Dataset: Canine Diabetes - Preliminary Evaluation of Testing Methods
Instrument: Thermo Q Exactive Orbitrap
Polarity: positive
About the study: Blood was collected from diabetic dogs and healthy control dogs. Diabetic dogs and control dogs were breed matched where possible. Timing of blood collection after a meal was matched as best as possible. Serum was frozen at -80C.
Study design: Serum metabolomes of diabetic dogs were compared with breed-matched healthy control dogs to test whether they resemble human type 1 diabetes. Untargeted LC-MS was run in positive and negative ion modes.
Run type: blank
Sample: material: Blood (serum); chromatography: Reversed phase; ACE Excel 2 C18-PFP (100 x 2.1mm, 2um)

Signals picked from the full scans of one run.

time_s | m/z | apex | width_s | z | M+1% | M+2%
676 | 91.0084 | 9.0e4 | 14 | - | - | -
677 | 266.1509 | 2.2e5 | 14 | - | - | -
677 | 230.2014 | 1.3e5 | 13 | - | - | -
677 | 134.0445 | 5.0e5 | 2 | 1 | 5 | -
677 | 149.5207 | 8.7e4 | 2 | - | - | -
678 | 268.1876 | 4.5e5 | 14 | - | - | -
678 | 165.1131 | 1.1e5 | 60 | - | - | -
678 | 175.1477 | 9.9e4 | 12 | - | - | -
678 | 178.0342 | 1.2e5 | 2 | - | - | -
678 | 91.5044 | 4.0e5 | 1 | - | - | -
678 | 82.0221 | 4.2e5 | 2 | - | - | -
678 | 229.1795 | 1.1e5 | 15 | - | - | -
679 | 84.0637 | 4.0e5 | 11 | - | - | -
679 | 193.1584 | 1.8e5 | 15 | 1 | 18 | -
679 | 252.1833 | 1.2e5 | 13 | - | - | -
679 | 88.0756 | 2.5e5 | 32 | - | - | -
679 | 77.9985 | 9.5e4 | 13 | - | - | -
679 | 345.2741 | 8.9e4 | 2 | - | - | -
679 | 91.5044 | 4.1e5 | 2 | - | - | -
679 | 102.0067 | 2.4e5 | 6 | - | - | -
679 | 166.0972 | 1.9e5 | 83 | - | - | -
679 | 261.0863 | 1.4e5 | 2 | - | - | -
680 | 174.6012 | 3.9e5 | 13 | - | - | -
680 | 92.5223 | 2.6e5 | 11 | - | - | -
680 | 102.0633 | 1.5e5 | 2 | - | - | -
680 | 82.5371 | 2.5e5 | 6 | - | - | -
680 | 79.0178 | 1.6e5 | 3 | - | - | -
680 | 89.0081 | 2.4e5 | 4 | - | - | -
680 | 99.0138 | 1.5e5 | 12 | - | - | -
681 | 91.5044 | 4.1e5 | 2 | - | - | -
681 | 175.1031 | 8.6e4 | 7 | - | - | -
681 | 82.0221 | 4.4e5 | 3 | - | - | -
681 | 83.5168 | 1.8e5 | 7 | - | - | -
681 | 73.5316 | 1.2e5 | 1 | - | - | -
681 | 225.1955 | 2.8e5 | 2 | 1 | 18 | -
682 | 331.2469 | 2.4e5 | 3 | - | - | -
683 | 89.0081 | 2.2e5 | 2 | - | - | -
683 | 83.5168 | 1.2e5 | 1 | - | - | -
683 | 163.0929 | 1.4e5 | 2 | - | - | -
684 | 91.5044 | 3.9e5 | 3 | - | - | -
684 | 73.5316 | 1.1e5 | 4 | - | - | -
684 | 181.1220 | 1.1e5 | 3 | - | - | -
684 | 185.1531 | 1.0e5 | 15 | - | - | -
684 | 369.1877 | 8.8e4 | 2 | - | - | -
684 | 273.2529 | 3.1e5 | 12 | 1 | 26 | -
684 | 259.2372 | 2.0e5 | 10 | - | - | -
684 | 353.2293 | 1.1e5 | 4 | - | - | -
684 | 108.0557 | 8.6e4 | 29 | - | - | -
685 | 151.5326 | 3.2e5 | 2 | - | - | -
685 | 151.0348 | 3.2e5 | 5 | - | - | -
685 | 152.5327 | 2.9e5 | 2 | 2 | 17 | -
685 | 223.0958 | 2.2e5 | 2 | - | - | -
685 | 350.0900 | 1.4e5 | 2 | 1 | 32 | -
685 | 149.0232 | 2.4e5 | 2 | - | - | -
685 | 569.2160 | 2.4e5 | 2 | 1 | 28 | -
685 | 144.0482 | 2.3e5 | 2 | - | - | -
685 | 193.5727 | 1.6e5 | 3 | 2 | 26 | -
685 | 165.8607 | 1.0e5 | 2 | - | - | -
685 | 171.5476 | 8.8e4 | 2 | - | - | -
685 | 173.0461 | 4.9e5 | 2 | 2 | 19 | -
685 | 310.1016 | 4.6e5 | 2 | 1 | 20 | -
685 | 249.5621 | 4.2e5 | 2 | 2 | 21 | -
685 | 103.0540 | 3.6e5 | 2 | 1 | 14 | -
685 | 149.0594 | 3.5e5 | 2 | 1 | 15 | -
685 | 575.2327 | 3.2e5 | 1 | 1 | 37 | -
685 | 131.0491 | 2.8e5 | 2 | - | - | -
685 | 172.0456 | 2.6e5 | 2 | 2 | 20 | -
685 | 330.0751 | 2.2e5 | 2 | - | - | -
685 | 144.5632 | 2.2e5 | 2 | - | - | -
685 | 190.0856 | 1.9e5 | 2 | - | - | -
685 | 289.0487 | 1.7e5 | 2 | - | - | -
685 | 107.0488 | 1.6e5 | 2 | - | - | -
685 | 166.3082 | 1.6e5 | 1 | - | - | -
685 | 153.5307 | 1.5e5 | 2 | - | - | -
685 | 404.1104 | 1.4e5 | 2 | 1 | 24 | 39
685 | 361.0837 | 1.2e5 | 2 | - | - | -
685 | 91.0537 | 1.2e5 | 2 | - | - | -
685 | 389.6453 | 1.2e5 | 1 | - | - | -
685 | 135.5576 | 1.1e5 | 2 | - | - | -
685 | 834.3473 | 1.1e5 | 1 | 1 | 48 | -
685 | 261.0314 | 1.0e5 | 3 | - | - | -
685 | 174.5461 | 1.0e5 | 2 | - | - | -
685 | 361.6139 | 1.0e5 | 1 | - | - | -
685 | 207.0539 | 3.7e5 | 2 | 2 | 31 | -
685 | 145.5299 | 2.8e5 | 2 | - | - | -
685 | 257.0800 | 2.7e5 | 2 | 2 | 29 | -
685 | 386.1378 | 2.5e5 | 3 | 1 | 20 | -
685 | 376.2009 | 2.3e5 | 3 | 1 | 29 | -
685 | 174.0438 | 1.9e5 | 2 | - | - | -
685 | 89.0080 | 1.9e5 | 3 | - | - | -
685 | 156.0707 | 1.8e5 | 2 | 2 | 31 | -
685 | 192.0647 | 1.8e5 | 2 | - | - | -
685 | 363.0838 | 1.5e5 | 2 | - | - | -
685 | 333.5828 | 1.5e5 | 1 | - | - | -
685 | 77.0382 | 1.4e5 | 2 | - | - | -
685 | 123.0334 | 1.3e5 | 2 | - | - | -
685 | 285.1115 | 1.1e5 | 1 | - | - | -
685 | 277.5934 | 1.1e5 | 1 | - | - | -
685 | 167.5374 | 2.4e5 | 2 | - | - | -
685 | 345.1107 | 1.7e5 | 2 | - | - | -
685 | 111.0552 | 8.8e4 | 19 | - | - | -
685 | 132.0392 | 8.6e4 | 2 | - | - | -
686 | 91.5044 | 3.3e5 | 2 | - | - | -
686 | 152.5518 | 2.0e5 | 2 | 2 | 11 | -
686 | 614.2435 | 1.9e5 | 1 | 1 | 41 | -
686 | 317.1949 | 1.6e5 | 2 | - | - | -
686 | 98.0963 | 1.4e5 | 4 | - | - | -
686 | 339.1767 | 1.3e5 | 2 | - | - | -
686 | 674.5046 | 1.2e5 | 3 | - | - | -
686 | 409.1507 | 1.1e5 | 1 | - | - | -
686 | 437.1823 | 9.8e4 | 1 | - | - | -
686 | 226.5596 | 2.5e5 | 2 | 2 | 27 | -
686 | 83.5168 | 1.3e5 | 3 | - | - | -
686 | 608.2265 | 1.2e5 | 2 | - | - | -
686 | 248.5545 | 4.9e5 | 2 | - | - | -
686 | 171.1375 | 2.2e5 | 4 | - | - | -
686 | 276.5856 | 2.2e5 | 1 | 2 | 30 | -
686 | 79.0178 | 1.8e5 | 6 | - | - | -
686 | 269.0666 | 1.5e5 | 2 | - | - | -
686 | 301.0742 | 3.9e5 | 2 | 1 | 25 | -
686 | 84.0575 | 2.0e5 | 4 | - | - | -
686 | 456.6880 | 1.9e5 | 1 | 2 | 35 | -
686 | 304.6162 | 1.5e5 | 1 | - | - | -
686 | 428.6555 | 1.2e5 | 1 | - | - | -
686 | 166.5302 | 9.8e4 | 1 | - | - | -
686 | 139.9876 | 3.7e5 | 4 | - | - | -
686 | 173.5199 | 1.5e5 | 2 | - | - | -
686 | 74.0234 | 1.3e5 | 2 | - | - | -
686 | 193.5492 | 8.8e4 | 3 | - | - | -
686 | 973.3605 | 8.7e4 | 2 | - | - | -
687 | 192.5515 | 2.3e5 | 3 | - | - | -
687 | 155.0632 | 1.1e5 | 2 | - | - | -
687 | 213.0780 | 1.1e5 | 2 | - | - | -
687 | 248.0783 | 9.3e4 | 2 | - | - | -
687 | 265.0812 | 8.6e4 | 2 | - | - | -
687 | 187.0862 | 5.1e5 | 2 | - | - | -
687 | 631.2723 | 4.7e5 | 2 | 1 | 39 | 9
687 | 609.2915 | 4.3e5 | 2 | 1 | 42 | -
687 | 117.0564 | 4.0e5 | 2 | - | - | -
687 | 476.1933 | 4.0e5 | 2 | 2 | 67 | -
687 | 151.5250 | 3.5e5 | 3 | - | - | -
687 | 118.0649 | 3.5e5 | 2 | - | - | -
687 | 343.1050 | 2.9e5 | 2 | - | - | -
687 | 324.1219 | 2.7e5 | 2 | 2 | 39 | -
687 | 203.0813 | 2.7e5 | 2 | - | - | -
687 | 349.1126 | 1.9e5 | 3 | - | - | -
687 | 143.0722 | 1.9e5 | 2 | - | - | -
687 | 400.0945 | 1.8e5 | 2 | - | - | -
687 | 120.0254 | 1.8e5 | 3 | - | - | -
687 | 152.5229 | 1.8e5 | 2 | - | - | -
687 | 175.5764 | 1.7e5 | 3 | 2 | 19 | -
687 | 141.9831 | 1.7e5 | 4 | - | - | -
687 | 194.0332 | 1.6e5 | 3 | - | - | -
687 | 271.0682 | 1.3e5 | 2 | - | - | -
687 | 144.0200 | 1.2e5 | 2 | - | - | -
687 | 249.4963 | 1.2e5 | 1 | - | - | -
687 | 205.4026 | 1.0e5 | 1 | - | - | -
687 | 246.0650 | 6.6e5 | 2 | 2 | 25 | -
687 | 132.0804 | 6.3e5 | 2 | - | - | -
687 | 304.1406 | 4.8e5 | 2 | - | - | -
687 | 296.0911 | 4.8e5 | 2 | 2 | 29 | -
687 | 350.2064 | 4.2e5 | 3 | - | - | -
687 | 147.0677 | 4.1e5 | 3 | - | - | -
687 | 183.5653 | 4.1e5 | 2 | 2 | 20 | -
687 | 653.2544 | 4.0e5 | 2 | 1 | 42 | -
687 | 144.0805 | 2.7e5 | 2 | 1 | 12 | -
687 | 402.0943 | 2.7e5 | 2 | 1 | 25 | 38
687 | 191.5512 | 2.3e5 | 3 | 2 | 27 | -
687 | 647.2386 | 2.1e5 | 2 | 1 | 44 | -
687 | 170.0595 | 2.0e5 | 2 | - | - | -
687 | 288.5730 | 2.0e5 | 2 | 2 | 41 | -
687 | 626.3175 | 1.8e5 | 2 | 1 | 39 | -
687 | 951.3804 | 1.5e5 | 1 | 1 | 57 | -
687 | 322.1750 | 1.4e5 | 1 | - | - | -
687 | 187.0434 | 1.3e5 | 3 | - | - | -
687 | 115.0536 | 1.3e5 | 2 | - | - | -
687 | 628.2634 | 1.2e5 | 2 | 2 | 85 | -
687 | 224.0704 | 1.1e5 | 1 | - | - | -
687 | 247.0706 | 9.2e4 | 2 | - | - | -
687 | 173.0360 | 4.5e5 | 3 | - | - | -
687 | 97.0760 | 2.6e5 | 100 | - | - | -
687 | 389.1013 | 1.7e5 | 3 | - | - | -
687 | 261.1588 | 1.4e5 | 2 | 1 | 26 | -
687 | 261.0864 | 1.3e5 | 2 | - | - | -
687 | 665.2083 | 9.4e4 | 2 | - | - | -
687 | 185.6266 | 9.2e4 | 1 | - | - | -
687 | 194.0515 | 9.0e4 | 1 | - | - | -
687 | 328.0595 | 6.5e5 | 3 | 1 | 17 | -
687 | 384.1217 | 2.7e5 | 3 | 1 | 23 | -
687 | 150.5247 | 2.1e5 | 2 | - | - | -
687 | 448.1626 | 1.3e5 | 2 | 2 | 58 | -
687 | 163.5438 | 1.2e5 | 1 | - | - | -
687 | 177.0583 | 1.0e5 | 2 | - | - | -
687 | 205.5599 | 9.9e4 | 2 | - | - | -
688 | 151.5440 | 3.9e5 | 2 | 2 | 24 | -
688 | 336.1911 | 3.3e5 | 3 | 1 | 24 | -
688 | 424.3259 | 3.1e5 | 5 | 1 | 22 | -
688 | 170.5397 | 2.7e5 | 3 | - | - | -
688 | 369.0869 | 2.1e5 | 2 | - | - | -
688 | 351.2109 | 9.8e4 | 3 | - | - | -
